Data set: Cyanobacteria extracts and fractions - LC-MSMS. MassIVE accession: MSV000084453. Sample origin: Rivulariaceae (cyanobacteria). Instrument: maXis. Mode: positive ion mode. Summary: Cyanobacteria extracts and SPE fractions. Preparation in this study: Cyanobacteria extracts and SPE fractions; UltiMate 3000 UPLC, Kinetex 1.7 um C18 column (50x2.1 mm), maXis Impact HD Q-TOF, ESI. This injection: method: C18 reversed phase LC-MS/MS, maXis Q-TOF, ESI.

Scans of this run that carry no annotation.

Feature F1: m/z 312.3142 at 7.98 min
88.043 5
107.057 7
116.080 7
172.143 5
184.866 14
218.850 4
268.282 7
310.296 9
312.313 100

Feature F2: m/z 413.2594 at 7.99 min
95.053 1
119.057 1
170.982 9
171.986 1
188.995 23
190.002 1
301.128 62
302.132 11
303.133 2
319.140 1
411.341 1
413.259 100

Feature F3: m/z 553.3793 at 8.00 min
173.131 1
177.105 1
223.047 1
277.198 1
299.046 1
301.128 1
355.060 1
413.259 5
414.265 2
415.268 1
551.357 2
553.380 100

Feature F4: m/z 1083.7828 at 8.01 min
173.130 1
413.260 8
414.262 2
551.356 1
1083.783 100

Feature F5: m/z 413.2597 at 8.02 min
170.982 8
188.995 26
189.999 3
301.129 60
302.132 9
303.136 2
319.139 1
413.259 100

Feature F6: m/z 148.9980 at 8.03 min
65.002 43
66.006 2
79.991 4
93.000 19
94.005 2
111.015 7
121.002 66
122.002 9
148.998 100

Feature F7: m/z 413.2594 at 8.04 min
170.983 11
171.984 1
188.995 25
189.999 3
301.129 60
302.132 10
303.133 1
319.137 1
413.259 100

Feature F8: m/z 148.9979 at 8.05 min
65.001 90
66.005 13
93.001 31
94.004 5
109.046 5
111.012 14
121.002 83
121.998 5
148.998 100

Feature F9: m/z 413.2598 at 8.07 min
119.053 2
170.982 15
184.868 5
188.994 31
189.997 2
301.129 74
302.134 14
303.134 2
319.140 3
370.343 2
411.344 2
413.262 100

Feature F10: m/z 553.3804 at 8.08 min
149.019 2
167.032 2
223.046 3
225.026 1
237.062 5
238.062 1
277.204 3
281.038 4
284.996 5
295.213 2
299.049 10
300.050 4
301.046 2
344.965 1
355.060 11
356.061 5
357.058 3
359.022 1
371.092 3
413.258 2
415.029 2
553.380 100

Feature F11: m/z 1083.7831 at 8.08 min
413.259 2
1081.765 2
1083.783 100

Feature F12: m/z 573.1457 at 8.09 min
149.020 1
223.046 2
225.042 2
227.024 1
237.062 6
238.064 3
239.062 5
281.039 1
282.038 2
283.035 2
284.998 1
286.995 2
299.051 4
300.050 3
301.048 5
302.050 1
355.060 2
356.061 2
357.059 5
358.059 2
417.029 1
573.146 100

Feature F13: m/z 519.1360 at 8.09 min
73.011 6
147.040 15
149.020 33
150.020 5
167.032 31
168.033 5
221.067 6
223.045 6
225.025 12
239.078 8
281.038 38
282.038 10
283.018 10
299.049 100
300.050 26
301.047 14
326.955 10
344.966 26
345.967 7
359.019 9
415.029 9
416.030 5

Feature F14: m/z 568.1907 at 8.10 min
149.020 11
167.033 12
223.046 38
224.047 7
225.025 22
237.062 100
238.063 19
239.062 9
266.985 9
281.037 31
282.038 9
284.996 28
285.997 7
299.049 81
300.050 22
301.047 12
355.061 61
356.061 22
357.058 11
359.019 12
371.091 9
415.030 9

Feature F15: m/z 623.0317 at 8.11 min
289.929 5
331.944 6
351.952 6
393.964 16
413.969 11
415.965 11
455.984 16
457.978 4
475.989 17
477.985 27
540.004 84
541.006 10
558.016 23
623.031 100

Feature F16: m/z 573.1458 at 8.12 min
95.055 1
149.023 1
223.044 2
225.025 2
225.044 2
227.023 2
237.062 7
238.063 5
239.060 5
281.039 2
283.035 2
284.997 2
286.995 2
299.051 4
300.051 3
301.047 5
302.049 2
356.066 2
357.056 6
358.059 2
571.431 1
573.146 100

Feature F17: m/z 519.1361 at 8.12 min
73.010 8
147.040 10
149.021 32
167.033 32
207.014 6
221.066 6
223.045 12
225.026 25
239.079 10
281.038 41
282.039 12
283.019 10
299.049 100
300.050 26
301.047 17
326.955 9
344.965 19
345.971 9
346.963 4
359.019 7
415.027 8
517.376 4

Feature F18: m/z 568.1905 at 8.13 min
73.011 11
149.019 10
167.033 11
223.045 50
224.048 12
225.026 25
237.062 100
238.065 28
239.061 12
266.986 12
281.037 27
283.034 11
284.997 31
285.998 13
299.049 84
300.051 29
301.048 10
355.062 66
356.060 24
357.059 10
359.020 10
371.094 9

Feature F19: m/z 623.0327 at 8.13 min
289.929 5
291.926 5
331.943 9
351.952 8
353.946 4
393.963 21
413.970 12
415.966 9
455.982 17
457.980 5
475.989 16
477.985 32
540.003 82
541.006 12
558.015 25
623.032 100

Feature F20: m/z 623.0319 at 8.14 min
125.964 4
269.920 4
287.932 4
289.931 6
329.947 4
331.943 10
333.941 4
351.951 9
353.946 5
393.962 20
395.960 5
413.970 13
415.966 13
455.982 18
457.980 6
475.990 20
477.984 34
540.003 90
541.006 11
558.014 31
559.018 4
623.031 100

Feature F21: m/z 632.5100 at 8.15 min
100.008 65
114.025 15
118.021 90
130.023 15
254.233 22
272.245 100
273.246 14
279.219 12
307.215 23
324.242 67
325.242 30
342.254 36
355.061 13
356.062 16
360.264 23
372.269 13
378.275 20
384.268 35
596.487 26
614.499 53
615.503 15
632.507 28

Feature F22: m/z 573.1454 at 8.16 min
109.070 3
115.082 2
149.074 2
223.046 4
225.041 2
237.062 5
239.061 5
240.065 2
283.030 2
285.999 3
286.994 2
299.045 5
300.050 2
301.048 5
302.048 3
346.959 3
357.057 6
358.059 2
570.412 4
571.358 3
571.419 5
573.145 100

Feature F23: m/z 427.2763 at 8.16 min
95.054 8
184.868 15
301.128 7
315.141 7
367.176 8
402.192 5
425.326 8
427.278 100

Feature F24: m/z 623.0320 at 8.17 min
269.921 4
289.930 6
331.944 10
351.951 9
353.948 5
393.963 19
413.971 13
415.965 11
455.983 18
457.982 4
475.990 17
477.984 33
478.987 4
540.004 92
541.005 13
558.015 29
623.031 100

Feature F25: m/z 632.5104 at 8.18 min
100.007 84
114.025 50
118.020 95
130.024 25
254.233 23
272.244 100
273.249 23
284.997 32
307.214 45
324.243 96
325.226 23
342.252 39
355.063 33
356.060 42
357.059 40
360.264 36
378.277 43
384.268 27
596.485 22
614.500 50
615.500 32
632.508 35

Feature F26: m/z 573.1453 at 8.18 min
80.997 5
115.083 6
173.131 7
225.027 5
237.062 5
238.064 3
239.060 4
284.997 5
299.051 3
301.049 4
302.049 2
315.181 3
355.060 3
357.055 8
369.257 3
371.228 4
373.090 3
411.252 4
570.425 2
571.377 6
571.450 8
573.145 100

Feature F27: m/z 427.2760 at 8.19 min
81.035 6
109.072 4
147.088 4
184.867 4
191.161 6
195.080 4
301.128 13
315.151 6
367.183 5
381.317 4
425.293 7
425.343 5
427.276 100

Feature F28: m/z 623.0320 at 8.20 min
289.930 5
329.947 4
331.943 7
351.952 5
393.963 14
413.971 9
415.967 8
455.983 13
457.979 5
475.989 15
477.985 28
540.004 78
541.008 8
558.016 25
623.032 100

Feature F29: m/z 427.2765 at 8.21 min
97.067 4
131.060 5
149.017 4
158.939 4
184.869 15
185.872 4
301.130 9
315.148 3
316.072 5
373.158 5
424.385 6
425.344 6
427.275 100

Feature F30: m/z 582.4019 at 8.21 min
115.084 1
173.132 1
582.402 100

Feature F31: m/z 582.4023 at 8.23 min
173.130 1
582.402 100

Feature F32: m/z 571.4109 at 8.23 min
115.082 55
117.060 33
173.130 100
174.135 20
185.114 9
223.047 12
231.179 24
237.063 31
299.049 15
311.205 10
355.064 16
356.061 12
369.254 19
371.232 10
427.296 16
429.279 22
445.311 11
485.344 13
487.322 10
543.384 10
545.372 8
569.408 14

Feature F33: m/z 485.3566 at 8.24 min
109.072 1
153.062 1
175.057 1
184.866 2
208.040 3
441.288 2
442.289 1
443.294 1
482.421 1
483.341 1
483.375 2
485.356 100

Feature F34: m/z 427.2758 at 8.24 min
90.943 5
184.867 15
242.840 5
301.130 11
315.147 5
343.288 4
354.366 4
425.352 100
427.277 32

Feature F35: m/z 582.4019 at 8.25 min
173.131 1
582.402 100

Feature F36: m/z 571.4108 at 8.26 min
80.997 7
101.065 7
115.083 37
117.061 12
173.131 100
185.114 7
231.178 17
237.062 16
299.047 10
311.208 13
355.061 11
369.254 15
371.233 12
387.261 9
427.293 8
429.276 15
445.311 7
485.338 10
487.321 11
503.351 8
543.380 12
569.416 7

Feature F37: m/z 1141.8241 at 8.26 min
115.081 1
1139.815 1
1141.825 100

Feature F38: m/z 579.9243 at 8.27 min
115.081 69
117.063 25
173.131 100
175.109 16
214.137 14
231.176 20
369.247 13
427.302 13
429.275 14
441.294 62
442.295 16
577.360 17
577.416 37
578.353 13
578.409 17

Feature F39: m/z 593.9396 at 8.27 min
121.073 17
149.019 21
167.032 37
173.132 43
184.870 29
221.066 25
239.077 42
299.050 60
301.044 20
303.010 21
310.297 24
344.963 20
355.060 100
356.061 22
357.065 25
415.024 25
418.987 34
489.054 19
590.453 18
591.389 75
591.451 75
592.390 32

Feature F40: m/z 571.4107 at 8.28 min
80.996 10
115.081 44
116.087 11
117.062 13
173.131 100
231.176 12
237.064 14
284.996 7
299.050 14
311.209 16
355.062 10
369.253 16
370.254 7
371.235 10
427.299 8
429.277 28
430.283 11
445.307 12
485.335 14
487.318 13
543.385 12
569.411 18

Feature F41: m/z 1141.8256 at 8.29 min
115.084 1
173.128 1
441.295 2
442.294 1
443.297 1
1137.880 1
1139.812 3
1141.825 100

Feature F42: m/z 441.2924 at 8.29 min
121.072 1
137.107 2
167.026 1
170.980 3
184.868 4
284.993 1
315.146 23
316.152 2
359.027 2
438.197 1
439.283 2
439.352 2
441.292 100

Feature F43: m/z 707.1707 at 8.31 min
223.045 3
224.049 1
225.041 1
284.996 1
285.995 1
286.995 1
299.051 2
300.049 1
301.047 1
342.009 1
343.003 1
355.061 4
356.062 3
357.058 5
358.059 2
359.019 1
360.020 1
361.018 2
371.091 1
373.091 1
431.081 1
707.171 100

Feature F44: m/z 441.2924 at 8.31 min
73.011 1
91.026 1
147.040 2
149.019 4
167.031 2
170.986 1
184.867 1
207.009 1
223.044 1
225.024 3
239.079 1
299.051 1
315.145 19
316.153 3
324.977 1
329.155 1
341.006 2
342.988 3
359.018 6
438.406 1
439.275 1
441.292 100

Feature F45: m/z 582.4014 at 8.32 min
115.084 1
173.132 1
223.044 1
225.029 1
260.012 1
261.009 1
441.293 4
442.290 1
579.433 1
582.401 100

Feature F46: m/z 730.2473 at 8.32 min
167.033 18
223.046 34
225.026 22
285.000 24
285.025 47
299.050 31
355.060 100
356.060 53
357.059 21
359.019 62
360.016 22
371.091 39
372.092 18
429.082 35
430.078 26
431.080 19
445.114 17
467.098 80
468.098 32
469.095 22
541.121 67
542.119 26

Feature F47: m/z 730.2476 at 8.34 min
149.021 17
223.046 44
225.025 18
284.999 18
285.023 37
299.051 36
341.007 26
355.060 100
356.062 38
357.060 27
359.020 66
360.022 36
361.018 22
371.093 30
429.081 34
430.083 24
467.097 57
468.100 30
469.096 17
541.120 56
542.120 18
543.119 15

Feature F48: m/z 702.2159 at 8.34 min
149.020 8
167.032 7
223.046 41
224.047 9
225.026 15
266.984 10
281.037 17
284.996 26
297.070 10
299.049 42
300.050 10
341.008 17
355.061 100
356.062 34
357.059 19
359.020 38
360.020 13
361.018 8
371.092 26
372.093 9
429.082 24
430.083 10

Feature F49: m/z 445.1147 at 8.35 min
73.011 27
91.024 9
147.040 25
149.020 53
150.021 8
167.032 47
168.033 6
207.014 12
223.046 7
225.025 54
226.025 11
284.996 7
299.049 9
324.976 17
325.975 6
341.007 47
342.008 14
342.991 23
343.989 7
359.019 100
360.020 35
361.017 20

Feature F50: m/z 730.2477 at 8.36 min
167.032 15
223.046 41
225.025 22
239.078 21
284.997 29
285.023 20
299.050 35
341.008 25
342.007 15
355.061 100
356.061 46
357.059 21
359.019 81
360.020 36
361.018 29
371.093 29
429.083 39
430.085 26
431.082 16
467.098 50
468.099 18
541.120 37

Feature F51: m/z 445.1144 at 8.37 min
73.011 26
91.024 11
147.040 26
149.020 61
150.021 8
167.032 62
168.033 8
207.013 15
223.046 9
225.025 60
226.027 12
299.050 11
324.976 21
325.977 7
341.008 46
342.009 17
342.990 29
343.988 11
359.019 100
360.020 34
361.018 17
442.293 10

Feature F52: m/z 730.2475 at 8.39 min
149.019 16
223.045 30
284.997 23
285.024 23
299.048 22
341.008 23
355.061 100
356.062 29
357.056 21
359.020 56
360.018 16
361.015 18
371.092 22
429.083 32
430.083 15
467.097 50
468.096 28
469.091 17
541.119 35
542.121 25
543.119 13
727.489 13

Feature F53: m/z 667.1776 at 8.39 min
73.010 11
147.041 9
149.019 19
167.032 20
221.066 14
225.025 29
239.078 28
266.986 7
284.996 21
299.050 19
341.008 38
342.009 11
343.000 8
355.061 31
356.062 12
359.020 100
360.020 33
361.018 19
418.989 8
429.082 22
430.083 8
431.080 7

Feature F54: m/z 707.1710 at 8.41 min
223.046 2
224.046 1
225.042 1
284.996 2
285.997 1
286.995 1
299.050 3
300.051 2
301.047 2
343.005 1
355.061 5
356.061 4
357.059 6
358.058 2
359.020 2
360.021 2
361.018 2
371.092 1
373.090 1
430.083 1
431.081 2
707.171 100

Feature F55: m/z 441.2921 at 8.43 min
147.041 1
149.019 3
167.033 2
170.982 2
184.872 1
188.996 2
207.015 1
225.024 1
308.185 1
309.194 1
315.145 11
316.149 1
341.009 2
341.148 1
342.987 1
359.020 4
441.291 100

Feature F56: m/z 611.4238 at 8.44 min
173.131 1
355.059 1
441.289 1
611.424 100

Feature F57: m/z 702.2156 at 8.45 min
149.019 7
167.033 9
223.046 42
224.047 10
225.025 18
266.984 9
281.037 13
284.997 30
297.069 10
299.049 43
300.050 12
341.008 13
355.061 100
356.061 38
357.060 20
359.020 41
360.020 14
361.018 8
371.092 27
372.092 9
429.082 22
430.083 10

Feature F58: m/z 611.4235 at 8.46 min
115.083 1
173.130 1
355.061 1
441.292 1
611.424 100

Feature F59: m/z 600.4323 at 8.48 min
80.997 11
101.066 7
115.082 52
117.062 24
173.131 100
174.134 16
175.111 7
185.112 8
231.177 24
255.143 6
311.208 15
369.251 11
371.234 11
387.264 12
427.298 9
429.276 16
445.310 11
485.339 8
487.315 6
543.386 13
584.529 6
597.428 8

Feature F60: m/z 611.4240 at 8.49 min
115.082 1
173.131 1
223.047 1
355.061 1
356.060 1
441.290 1
611.423 100

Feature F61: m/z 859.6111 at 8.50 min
315.145 2
441.292 100
442.295 28
443.299 5
857.193 19

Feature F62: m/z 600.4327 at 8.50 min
115.082 45
117.062 17
173.131 100
174.135 14
185.110 11
231.178 28
282.265 7
311.208 17
369.250 11
371.230 16
387.265 12
427.303 8
429.275 18
441.289 8
445.304 7
485.333 9
543.382 7
584.528 12
597.356 8
597.441 12
598.422 7
600.429 9

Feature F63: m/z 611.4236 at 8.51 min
115.081 1
173.131 1
223.047 1
284.996 1
355.059 2
356.064 1
359.021 1
371.093 1
372.093 1
441.292 1
533.428 1
608.485 1
609.489 1
611.423 100
